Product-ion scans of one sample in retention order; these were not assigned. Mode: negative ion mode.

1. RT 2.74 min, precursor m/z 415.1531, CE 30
151.861, 68; 203.133, 100; 398.694, 64; 398.752, 62

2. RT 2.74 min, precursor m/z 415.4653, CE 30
95.696, 60; 161.514, 75; 196.098, 68; 197.758, 67; 201.624, 100; 238.166, 64; 262.894, 87; 274.665, 75

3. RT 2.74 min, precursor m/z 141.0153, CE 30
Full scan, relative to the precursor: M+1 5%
92.297, 61; 111.608, 63; 141.019, 100

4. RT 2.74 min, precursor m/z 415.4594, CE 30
78.075, 17; 160.096, 20; 175.034, 22; 197.905, 100; 281.248, 42; 304.193, 21

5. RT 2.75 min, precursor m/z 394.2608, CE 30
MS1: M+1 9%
73.032, 82; 73.999, 86; 87.925, 94; 318.985, 85; 365.930, 100

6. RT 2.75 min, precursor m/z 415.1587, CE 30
169.801, 64; 184.933, 63; 221.070, 66; 304.206, 100

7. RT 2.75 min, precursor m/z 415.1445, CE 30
73.446, 38; 78.319, 34; 82.616, 32; 148.361, 33; 197.283, 82; 197.304, 100; 243.683, 34; 303.648, 43

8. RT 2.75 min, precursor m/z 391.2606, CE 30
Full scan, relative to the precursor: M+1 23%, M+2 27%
77.594, 19; 82.366, 21; 101.576, 23; 159.685, 19; 197.872, 100; 199.863, 17; 287.330, 21

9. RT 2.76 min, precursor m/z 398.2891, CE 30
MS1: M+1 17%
92.873, 67; 124.897, 66; 146.184, 66; 179.806, 74; 255.905, 89; 304.204, 100; 315.864, 66

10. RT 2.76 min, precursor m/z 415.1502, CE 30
75.042, 100; 127.028, 83; 190.125, 89; 358.425, 94

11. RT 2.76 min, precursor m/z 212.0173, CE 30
92.049, 33; 134.027, 5; 136.042, 21; 141.000, 32; 146.096, 44; 148.112, 100; 156.011, 23

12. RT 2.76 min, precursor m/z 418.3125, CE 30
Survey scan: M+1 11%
77.012, 89; 275.090, 89; 304.215, 99; 358.088, 100

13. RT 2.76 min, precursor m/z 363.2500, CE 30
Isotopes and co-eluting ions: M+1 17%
281.247, 100; 363.250, 17

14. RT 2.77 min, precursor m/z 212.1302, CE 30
92.049, 31; 134.027, 6; 136.042, 27; 141.000, 34; 146.096, 46; 148.112, 100; 156.011, 24; 199.122, 5

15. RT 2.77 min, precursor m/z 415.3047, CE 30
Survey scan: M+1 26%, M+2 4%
73.497, 29; 88.384, 29; 128.091, 30; 179.664, 28; 199.560, 100; 261.265, 31; 304.197, 38

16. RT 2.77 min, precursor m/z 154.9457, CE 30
111.114, 1; 154.946, 100

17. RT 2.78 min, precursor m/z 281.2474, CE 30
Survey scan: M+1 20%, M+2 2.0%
70.310, 1; 281.247, 100

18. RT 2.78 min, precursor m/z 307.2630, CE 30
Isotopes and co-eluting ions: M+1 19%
76.814, 1; 307.263, 100

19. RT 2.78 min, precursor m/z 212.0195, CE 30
92.049, 32; 134.026, 5; 136.042, 24; 141.000, 32; 146.096, 46; 148.111, 100; 156.011, 21

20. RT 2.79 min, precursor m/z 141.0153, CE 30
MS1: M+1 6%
81.530, 93; 127.868, 100

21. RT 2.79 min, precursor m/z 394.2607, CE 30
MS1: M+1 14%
137.090, 32; 166.805, 28; 198.061, 100; 198.082, 62; 251.804, 29; 350.967, 31

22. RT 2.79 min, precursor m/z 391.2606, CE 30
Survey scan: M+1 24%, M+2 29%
126.869, 48; 130.036, 53; 304.205, 82; 331.268, 100; 359.075, 50

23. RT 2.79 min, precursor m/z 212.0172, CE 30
92.049, 35; 134.027, 8; 136.042, 24; 141.000, 34; 146.096, 47; 148.111, 100; 156.011, 25

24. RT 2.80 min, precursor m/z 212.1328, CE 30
92.049, 33; 134.026, 5; 136.042, 27; 141.000, 32; 146.096, 53; 148.111, 100; 156.011, 22; 212.134, 9

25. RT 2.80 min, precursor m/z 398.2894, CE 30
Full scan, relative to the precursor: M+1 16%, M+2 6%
109.207, 19; 197.672, 100; 255.906, 25; 272.542, 19; 298.507, 24; 304.188, 26

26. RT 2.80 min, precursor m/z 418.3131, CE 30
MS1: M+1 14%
76.109, 76; 113.123, 95; 168.014, 100; 190.777, 87; 310.308, 87

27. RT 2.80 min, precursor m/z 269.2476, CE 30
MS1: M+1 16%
269.160, 1; 269.247, 100; 269.316, 1

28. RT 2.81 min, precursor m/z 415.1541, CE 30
131.993, 80; 186.072, 83; 304.209, 100; 310.938, 87

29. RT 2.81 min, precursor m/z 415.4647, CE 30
114.786, 21; 151.778, 20; 169.365, 20; 177.418, 21; 190.152, 26; 197.692, 100; 304.221, 24

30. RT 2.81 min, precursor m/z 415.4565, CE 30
156.885, 83; 273.065, 91; 273.704, 85; 294.116, 100

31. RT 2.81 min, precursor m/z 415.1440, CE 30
110.001, 13; 128.083, 22; 128.093, 27; 132.995, 77; 159.930, 16; 173.840, 17; 214.975, 17; 281.247, 100; 310.044, 16; 314.871, 33

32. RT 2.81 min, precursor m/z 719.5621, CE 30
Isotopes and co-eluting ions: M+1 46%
281.247, 100; 282.251, 5; 719.563, 19

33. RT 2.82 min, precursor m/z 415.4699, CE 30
99.968, 67; 131.679, 72; 158.481, 66; 203.131, 100; 293.505, 58; 400.976, 70

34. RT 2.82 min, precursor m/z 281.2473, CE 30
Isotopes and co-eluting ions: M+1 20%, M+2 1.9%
70.310, 1; 281.247, 100

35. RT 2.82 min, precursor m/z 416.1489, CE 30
148.059, 71; 203.138, 100; 296.267, 76; 322.307, 74; 347.692, 64

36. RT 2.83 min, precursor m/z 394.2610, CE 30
71.415, 18; 90.468, 18; 170.892, 20; 197.710, 100; 295.149, 22; 304.198, 24; 356.639, 20

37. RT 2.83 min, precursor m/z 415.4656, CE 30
92.808, 42; 135.054, 59; 201.627, 100

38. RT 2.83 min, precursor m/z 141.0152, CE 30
70.168, 71; 80.555, 95; 121.633, 90; 124.360, 85; 141.019, 100

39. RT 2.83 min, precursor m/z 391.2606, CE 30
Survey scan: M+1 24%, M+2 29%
94.054, 69; 122.922, 100; 201.825, 99; 207.829, 92

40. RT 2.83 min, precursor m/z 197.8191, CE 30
77.056, 58; 104.589, 62; 134.097, 100

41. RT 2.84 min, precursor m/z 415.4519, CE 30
74.633, 33; 83.697, 35; 91.405, 36; 92.417, 42; 104.466, 38; 104.617, 32; 136.741, 36; 198.404, 100; 198.425, 72; 232.712, 43; 304.564, 42

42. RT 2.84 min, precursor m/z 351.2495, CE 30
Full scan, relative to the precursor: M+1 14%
269.247, 100; 351.250, 19

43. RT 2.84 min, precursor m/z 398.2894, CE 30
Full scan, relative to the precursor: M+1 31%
79.191, 18; 86.619, 19; 90.876, 19; 91.498, 17; 105.050, 20; 182.521, 19; 197.682, 100; 212.671, 22; 388.901, 21

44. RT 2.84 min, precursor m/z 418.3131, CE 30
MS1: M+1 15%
75.146, 55; 80.885, 38; 142.544, 42; 223.296, 43; 304.222, 100; 357.598, 46; 372.570, 47

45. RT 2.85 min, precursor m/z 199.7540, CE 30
102.213, 16; 151.745, 19; 154.571, 16; 165.528, 19; 197.700, 100

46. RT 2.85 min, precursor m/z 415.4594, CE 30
81.584, 19; 83.809, 19; 166.546, 19; 197.700, 100; 197.721, 30; 228.102, 20

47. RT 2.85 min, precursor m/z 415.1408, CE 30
101.717, 65; 110.060, 66; 132.994, 92; 147.375, 74; 158.412, 68; 281.246, 100

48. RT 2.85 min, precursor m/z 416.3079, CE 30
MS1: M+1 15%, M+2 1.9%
77.199, 48; 81.933, 52; 155.276, 74; 186.707, 58; 304.217, 100

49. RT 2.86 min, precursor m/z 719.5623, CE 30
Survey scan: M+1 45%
281.247, 100; 282.250, 5; 719.562, 22

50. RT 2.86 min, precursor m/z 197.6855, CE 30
78.057, 40; 113.848, 42; 134.096, 100

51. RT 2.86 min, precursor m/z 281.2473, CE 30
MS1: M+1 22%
70.310, 1; 281.247, 100

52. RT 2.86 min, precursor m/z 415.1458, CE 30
77.235, 26; 81.203, 32; 197.691, 55; 197.711, 100

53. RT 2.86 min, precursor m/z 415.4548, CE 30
70.559, 100; 74.889, 79; 85.280, 87; 90.383, 87; 97.563, 76; 135.298, 92; 191.387, 86

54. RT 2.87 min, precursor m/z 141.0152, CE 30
73.736, 100

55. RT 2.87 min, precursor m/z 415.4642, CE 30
102.974, 100; 107.903, 84; 220.068, 77; 272.726, 91

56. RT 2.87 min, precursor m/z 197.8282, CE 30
124.135, 22; 132.080, 28; 134.096, 100

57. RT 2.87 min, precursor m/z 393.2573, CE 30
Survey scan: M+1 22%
73.039, 46; 77.652, 42; 86.323, 40; 86.773, 48; 165.313, 42; 198.401, 88; 198.420, 100; 349.363, 41

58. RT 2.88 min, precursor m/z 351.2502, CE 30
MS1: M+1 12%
269.248, 100; 351.250, 19

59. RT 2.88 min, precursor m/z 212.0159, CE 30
92.049, 28; 136.042, 20; 141.000, 29; 146.096, 45; 148.112, 100; 156.011, 22

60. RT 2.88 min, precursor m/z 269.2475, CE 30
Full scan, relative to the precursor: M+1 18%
197.671, 2; 269.247, 100

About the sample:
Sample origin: Homo sapiens
Mass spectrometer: Thermo Q Exactive Plus Orbitrap
Preparation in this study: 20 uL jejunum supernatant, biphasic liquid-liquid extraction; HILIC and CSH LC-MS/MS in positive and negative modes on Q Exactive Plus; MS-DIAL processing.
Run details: time: time point 8; material: jejunum lumen supernatant; method: CSH, negative mode; factor: Time point 8
Dataset: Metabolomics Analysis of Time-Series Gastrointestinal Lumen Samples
